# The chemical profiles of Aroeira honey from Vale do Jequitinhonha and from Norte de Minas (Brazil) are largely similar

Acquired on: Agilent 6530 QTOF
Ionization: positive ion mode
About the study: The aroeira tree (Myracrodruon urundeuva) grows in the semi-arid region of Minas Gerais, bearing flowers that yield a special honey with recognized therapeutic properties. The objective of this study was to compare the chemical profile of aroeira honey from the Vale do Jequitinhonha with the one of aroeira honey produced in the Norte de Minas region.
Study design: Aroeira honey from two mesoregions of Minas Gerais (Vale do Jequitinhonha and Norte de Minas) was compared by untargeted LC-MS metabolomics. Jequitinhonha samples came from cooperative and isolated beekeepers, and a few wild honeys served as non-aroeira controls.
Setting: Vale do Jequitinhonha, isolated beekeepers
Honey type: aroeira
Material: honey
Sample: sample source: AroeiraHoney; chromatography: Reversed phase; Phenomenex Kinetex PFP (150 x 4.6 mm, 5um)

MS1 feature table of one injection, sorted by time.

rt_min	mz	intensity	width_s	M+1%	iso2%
11.85	217.106	1.4e3	7	-	-
11.85	368.071	1.3e3	3	-	-
11.85	207.033	1.3e3	8	-	-
11.85	425.215	1.3e3	9	-	-
11.85	353.302	1.2e3	5	-	-
11.85	299.160	1.1e3	11	-	-
11.85	114.091	1.1e3	17	-	-
11.85	105.034	9.8e2	9	-	-
11.85	160.988	9.4e2	3	-	-
11.86	428.230	2.7e3	4	42	-
11.86	244.941	1.6e3	37	-	-
11.86	263.119	1.5e3	4	-	-
11.86	154.062	1.4e3	4	-	-
11.86	454.201	1.4e3	3	-	-
11.86	111.088	1.4e3	14	-	-
11.86	363.106	1.2e3	4	-	-
11.86	436.211	1.1e3	3	-	-
11.86	126.948	9.7e2	11	-	-
11.86	412.179	9.3e2	3	-	-
11.87	136.022	1.3e3	5	-	-
11.87	287.145	1.2e3	4	-	-
11.87	153.132	1.1e3	5	-	-
11.88	581.279	3.3e3	4	29	-
11.88	275.120	1.8e3	6	-	-
11.88	421.076	1.2e3	4	-	-
11.88	127.037	9.7e2	10	-	-
11.88	141.957	9.7e2	6	-	-
11.88	253.140	3.6e3	7	-	-
11.88	161.059	1.8e3	10	-	-
11.88	303.143	1.5e3	4	-	-
11.88	261.130	1.2e3	6	-	-
11.88	249.046	1.1e3	4	-	-
11.88	102.092	9.5e2	14	-	-
11.88	576.324	9.4e2	3	-	-
11.89	213.148	3.5e3	6	-	-
11.89	279.062	1.9e3	7	-	-
11.89	361.099	1.1e3	5	-	-
11.89	368.065	1.0e3	4	-	-
11.90	369.062	1.9e3	28	-	-
11.90	223.096	1.2e3	19	-	-
11.90	104.107	1.2e3	16	-	-
11.90	441.806	1.2e3	7	-	-
11.90	185.118	1.1e3	4	-	-
11.90	446.797	1.0e3	17	-	-
11.90	253.104	9.9e2	11	-	-
11.90	137.097	9.8e2	9	-	-
11.90	239.094	9.2e2	14	-	-
11.91	269.103	1.2e3	3	-	-
11.91	335.150	1.0e3	7	-	-
11.91	363.172	1.0e3	3	-	-
11.91	304.131	9.4e2	4	-	-
11.91	257.082	9.0e2	5	-	-
11.92	449.790	1.7e3	29	-	-
11.92	427.137	1.4e3	7	-	-
11.92	281.175	1.2e3	4	-	-
11.92	116.931	1.1e3	24	-	-
11.92	307.108	1.0e3	6	-	-
11.92	274.082	9.5e2	5	-	-
11.93	337.117	2.3e3	4	-	-
11.93	159.083	1.9e3	23	-	-
11.93	441.172	1.2e3	4	43	-
11.93	350.231	1.2e3	4	-	-
11.93	143.062	1.2e3	17	-	-
11.93	134.941	9.5e2	8	-	-
11.93	338.119	9.5e2	5	-	-
11.93	204.888	9.4e2	8	-	-
11.93	450.790	8.9e2	12	-	-
11.93	441.176	1.2e3	7	43	-
11.93	237.149	1.0e3	6	-	-
11.93	158.061	9.5e2	8	-	-
11.94	249.110	2.6e3	6	-	-
11.94	265.143	2.1e3	6	-	-
11.94	308.088	2.1e3	12	-	-
11.94	325.126	1.7e3	8	-	-
11.94	381.078	1.2e3	11	-	-
11.94	363.114	1.1e3	9	-	-
11.94	137.964	1.1e3	14	-	-
11.94	122.130	1.0e3	4	-	-
11.95	455.182	2.3e3	6	-	-
11.95	348.124	2.2e3	11	-	-
11.95	316.152	1.6e3	5	-	-
11.95	414.268	1.6e3	10	-	-
11.95	163.075	1.3e3	9	-	-
11.96	305.130	3.3e3	5	34	-
11.96	405.246	2.7e3	11	-	-
11.96	267.116	1.8e3	7	-	-
11.96	245.080	1.5e3	8	-	-
11.96	130.066	1.1e3	10	-	-
11.97	121.029	3.1e3	22	-	-
11.97	352.098	1.7e3	20	-	-
11.97	397.138	1.5e3	3	-	-
11.97	211.086	1.4e3	6	-	-
11.97	227.140	1.4e3	4	-	-
11.97	281.172	1.3e3	8	-	-
11.97	111.091	1.3e3	5	-	-
11.97	349.086	1.2e3	6	-	-
11.97	176.986	1.2e3	6	-	-
11.97	139.074	9.2e2	8	-	-
11.97	243.941	8.9e2	18	-	-
11.98	149.058	2.5e3	8	-	-
11.98	220.111	1.8e3	4	-	-
11.98	133.102	1.2e3	18	-	-
11.98	121.102	1.2e3	4	-	-
11.98	162.112	1.1e3	7	-	-
11.98	135.116	1.1e3	6	-	-
11.98	251.161	1.1e3	3	-	-
11.99	257.117	2.6e3	5	-	-
11.99	348.086	2.1e3	25	-	-
11.99	201.124	2.0e3	21	-	-
11.99	273.134	1.5e3	6	-	-
11.99	289.129	1.3e3	5	-	-
11.99	221.117	1.3e3	10	-	-
11.99	265.025	1.0e3	7	-	-
11.99	139.110	9.7e2	9	-	-
11.99	311.142	9.6e2	7	-	-
11.99	120.907	9.1e2	6	-	-
11.99	417.198	8.9e2	8	-	-
11.99	450.244	2.7e3	4	-	-
11.99	313.125	2.7e3	7	-	-
11.99	200.107	1.4e3	5	-	-
11.99	217.104	1.2e3	8	-	-
11.99	349.120	1.1e3	8	-	-
11.99	209.047	9.9e2	9	-	-
11.99	289.092	9.2e2	5	-	-
12.00	102.128	2.1e3	15	-	-
12.00	109.075	1.9e3	8	-	-
12.00	273.132	1.9e3	6	-	-
12.00	273.176	1.5e3	9	-	-
12.00	241.090	1.5e3	4	-	-
12.00	431.198	1.4e3	5	-	-
12.00	336.106	1.3e3	5	-	-
12.00	111.088	1.3e3	11	-	-
12.00	428.161	1.3e3	7	-	-
12.00	136.113	1.2e3	14	-	-
12.00	165.090	1.1e3	12	-	-
12.00	476.219	1.1e3	4	-	-
12.00	194.860	1.1e3	12	-	-
12.00	194.118	1.0e3	7	-	-
12.00	179.143	9.8e2	8	-	-
12.01	353.244	2.6e3	4	-	-
12.01	261.131	1.5e3	6	-	-
12.01	186.148	1.4e3	18	-	-
12.01	207.030	1.4e3	6	-	-
12.01	245.077	1.2e3	5	-	-
12.01	116.929	1.1e3	5	-	-
12.01	133.065	1.1e3	20	-	-
12.01	943.994	1.0e3	23	-	-
12.01	353.301	1.0e3	10	-	-
12.01	105.034	1.0e3	4	-	-
12.01	238.142	1.0e3	6	-	-
12.01	269.058	9.6e2	6	-	-
12.01	251.125	9.0e2	7	-	-
12.01	162.057	8.8e2	3	-	-
12.02	170.155	2.0e3	4	-	-
12.02	223.133	1.8e3	4	-	-
12.02	198.148	1.7e3	5	-	-
12.02	287.145	1.5e3	4	-	-
12.02	341.150	1.1e3	6	-	-
12.02	143.062	1.1e3	4	-	-
12.02	204.892	1.0e3	7	-	-
12.02	399.092	1.0e3	4	-	-
12.02	153.132	1.0e3	6	-	-
12.03	158.191	1.6e3	5	-	-
12.05	355.130	2.5e3	5	-	-
12.05	115.961	1.6e3	4	-	-
12.07	160.076	1.7e3	8	-	-
12.07	101.964	1.5e3	8	-	-
12.09	111.011	2.2e3	7	-	-
12.09	112.007	2.0e3	7	-	-
12.09	145.955	1.6e3	6	-	-
12.09	233.078	1.4e3	7	-	-
12.09	155.108	1.4e3	8	-	-
12.09	137.132	1.4e3	4	-	-
12.09	239.090	1.0e3	7	-	-
12.09	255.267	9.3e2	4	-	-
12.09	198.152	9.2e2	4	-	-
12.10	118.920	1.4e3	4	-	-
12.10	151.035	2.7e3	5	-	-
12.10	197.080	2.3e3	5	-	-
12.10	138.089	1.7e3	5	-	-
12.10	141.002	1.7e3	7	-	-
12.10	141.090	1.3e3	7	-	-
12.10	209.116	1.2e3	7	-	-
12.10	179.071	1.2e3	3	-	-
12.10	168.982	9.7e2	6	-	-
12.12	171.102	2.5e3	7	-	-
12.12	325.106	1.9e3	4	-	-
12.12	139.964	1.9e3	5	-	-
12.12	130.124	1.8e3	5	-	-
12.12	195.100	1.7e3	7	-	-
12.12	265.073	1.7e3	3	-	-
12.12	115.958	1.7e3	5	-	-
12.12	285.113	1.7e3	5	-	-
12.12	319.114	1.2e3	2	-	-
12.13	243.086	2.2e3	6	-	-
12.13	133.929	1.1e3	6	-	-
12.15	113.963	2.6e3	3	-	-
